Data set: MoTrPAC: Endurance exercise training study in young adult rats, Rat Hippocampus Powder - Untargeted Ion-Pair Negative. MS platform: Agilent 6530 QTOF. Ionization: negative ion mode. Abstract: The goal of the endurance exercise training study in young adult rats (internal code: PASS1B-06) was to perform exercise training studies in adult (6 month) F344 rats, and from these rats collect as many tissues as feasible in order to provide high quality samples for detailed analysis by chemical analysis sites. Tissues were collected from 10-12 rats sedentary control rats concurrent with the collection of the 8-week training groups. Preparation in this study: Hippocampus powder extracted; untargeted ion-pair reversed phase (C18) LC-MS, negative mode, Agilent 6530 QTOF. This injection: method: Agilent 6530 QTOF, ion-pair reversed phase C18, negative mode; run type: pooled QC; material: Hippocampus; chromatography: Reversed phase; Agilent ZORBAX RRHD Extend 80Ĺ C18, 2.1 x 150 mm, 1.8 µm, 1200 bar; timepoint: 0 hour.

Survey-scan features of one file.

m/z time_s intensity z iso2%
980.016 20 1.9e5 1 5
982.991 20 1.9e4 1 5
955.972 20 1.9e4 1 35
1033.988 20 9.1e3 - -
864.971 61 5.0e3 - -
844.995 62 2.6e4 - -
667.010 62 6.6e3 - -
666.012 62 6.4e3 - -
731.037 62 6.3e3 - -
774.943 62 5.0e3 - -
854.951 63 1.0e4 1 67
1034.936 63 7.2e3 1 -
1116.948 63 6.2e3 - -
1089.889 67 1.4e4 - -
1158.918 67 6.1e3 - -
1065.924 67 5.6e3 1 -
618.955 67 5.5e3 - -
1188.887 68 1.8e4 - -
1106.880 68 1.5e4 1 -
59.018 68 1.4e4 - -
1187.895 68 9.4e3 - -
1091.907 68 8.9e3 - -
977.948 68 8.1e3 - -
1163.926 68 7.8e3 1 30
1174.908 68 7.1e3 - -
1081.920 68 6.5e3 1 -
1105.938 68 6.0e3 - -
1123.916 68 5.9e3 - -
1158.938 68 5.8e3 - -
1032.927 68 5.7e3 1 -
1080.919 68 5.4e3 - -
1179.916 68 5.2e3 - -
1115.930 68 4.8e3 - -
1131.916 68 4.4e3 - -
1024.934 69 1.2e4 1 -
359.158 73 6.9e3 - -
145.062 74 4.4e4 1 -
402.165 74 2.3e4 1 -
214.049 74 1.3e4 - -
471.151 74 7.8e3 - -
659.268 74 7.1e3 - -
381.111 75 5.8e4 1 6
721.179 75 1.0e4 - -
410.128 75 5.6e3 - -
631.139 76 4.6e4 - -
499.052 76 4.2e4 - -
756.154 76 4.2e4 - -
749.081 76 3.6e4 - -
874.095 76 3.5e4 1 -
881.167 76 3.5e4 - -
624.066 76 3.0e4 - -
1131.197 76 3.0e4 - -
1006.182 76 2.9e4 - -
506.124 76 1.9e4 - -
839.122 76 1.8e4 - -
589.093 76 1.2e4 - -
971.209 76 1.1e4 - -
883.165 76 1.1e4 - -
751.079 76 1.1e4 - -
714.107 76 1.0e4 - -
1096.224 76 9.6e3 - -
501.050 76 8.3e3 - -
633.137 76 8.2e3 - -
965.138 76 5.0e3 - -
249.022 77 8.3e4 1 11
630.121 77 4.1e4 - -
880.150 77 2.8e4 - -
755.135 77 2.7e4 - -
886.205 77 2.7e4 - -
887.221 77 2.6e4 - -
762.208 77 2.1e4 - -
124.008 78 8.7e4 1 4
636.176 78 3.8e4 - -
505.107 78 3.5e4 - -
892.260 78 2.6e4 1 -
637.192 78 2.1e4 - -
761.191 78 1.5e4 - -
643.248 78 1.3e4 1 -
380.092 78 1.2e4 - -
768.261 78 1.1e4 - -
79.958 78 9.4e3 - -
1023.330 78 9.2e3 1 -
1148.343 78 8.4e3 - -
1154.399 78 8.2e3 - -
595.148 78 6.1e3 - -
339.064 78 5.6e3 - -
507.143 78 4.7e3 - -
726.217 78 4.6e3 - -
511.162 79 3.0e4 1 18
773.301 79 2.6e4 1 13
904.370 79 2.3e4 - -
905.385 79 1.9e4 1 13
898.315 79 1.7e4 1 -
1160.453 79 1.6e4 1 35
767.246 79 1.2e4 - -
387.164 79 1.2e4 - -
1035.440 79 9.9e3 1 18
642.231 79 9.2e3 - -
1029.385 79 4.9e3 1 -
779.356 80 1.5e5 1 11
1172.564 80 6.2e4 1 25
648.286 80 3.5e4 1 12
1178.619 80 2.8e4 1 16
386.147 80 2.7e4 - -
517.217 80 2.4e4 - -
785.411 80 2.0e4 1 10
1166.510 80 1.5e4 1 34
910.425 80 1.3e4 1 -
255.077 80 1.2e4 - -
261.132 80 1.0e4 - -
286.061 80 6.4e3 - -
518.227 80 5.6e3 - -
1041.495 80 5.2e3 - -
654.341 81 2.3e4 1 -
392.202 81 2.1e4 1 -
130.063 81 1.6e4 1 -
523.272 81 1.4e4 1 -
88.041 81 1.0e4 - -
916.480 81 7.8e3 - -
1047.549 81 4.8e3 - -
1045.012 82 6.8e3 1 -
595.317 82 6.6e3 - -
575.268 83 6.3e3 - -
585.217 84 1.0e4 1 -
313.129 84 5.2e3 - -
323.078 85 9.5e3 - -
595.166 85 8.6e3 1 -
726.236 85 5.5e3 - -
281.031 86 1.8e4 1 -
464.097 86 1.6e4 1 -
140.012 86 1.2e4 - -
736.185 86 1.1e4 1 -
877.204 86 6.7e3 1 -
78.960 86 5.3e3 - -
919.251 86 4.8e3 - -
778.231 86 4.5e3 1 -
605.116 88 1.6e4 - -
788.182 88 6.5e3 1 10
1070.220 88 5.1e3 - -
647.163 89 4.4e3 1 -
746.134 89 4.3e3 1 -
768.117 90 5.9e3 1 -
1028.172 91 6.6e3 1 -
929.200 91 5.2e3 1 20
1050.155 92 6.2e3 1 -
1169.192 92 4.5e3 1 18
887.154 93 8.8e3 - -
845.107 93 7.8e3 - -
704.089 93 5.6e3 1 -
1191.173 94 4.8e3 1 21
909.135 95 5.4e3 - -
444.032 96 6.7e3 1 -
1008.107 96 4.3e3 1 -
135.031 117 6.1e3 - -
293.051 120 4.9e3 - -
180.067 131 6.0e3 - -
151.026 136 1.5e4 - -
289.184 141 7.8e3 - -
436.243 141 7.3e3 1 -
595.339 141 5.2e3 - -
374.157 142 2.4e4 1 5
442.263 142 7.7e3 - -
402.159 142 7.4e3 1 -
564.183 142 5.5e3 1 22
283.164 142 4.8e3 - -
567.191 142 4.5e3 1 61
243.062 143 3.7e4 1 -
380.177 143 2.2e4 1 -
396.139 143 7.7e3 1 -
555.236 143 4.6e3 - -
487.132 145 2.2e4 1 9
116.929 149 1.3e4 - -
1037.931 167 5.3e3 1 -
158.939 190 6.1e3 - -
535.155 213 1.7e4 1 6
267.073 213 9.9e3 1 -
436.109 215 5.7e3 1 -
366.999 217 1.0e4 1 12
414.127 223 9.7e3 1 7
115.921 223 6.0e3 - -
99.926 224 6.0e3 - -
146.046 225 8.3e4 1 1
128.036 225 6.1e3 1 -
102.056 226 1.2e4 1 -
331.046 226 6.9e3 - -
183.971 227 2.2e4 - -
245.971 228 1.9e4 1 -
201.981 229 5.1e3 - -
215.961 230 9.3e3 - -
132.924 230 8.3e3 - -
132.030 251 6.1e3 - -
99.926 256 8.0e3 - -
143.976 256 8.0e3 - -
115.921 257 1.6e4 - -
231.955 257 1.1e4 1 -
132.924 257 9.8e3 - -
980.016 269 1.8e5 1 5
1037.931 269 1.3e4 1 16
1040.038 269 1.2e4 - -
955.972 269 9.5e3 1 48
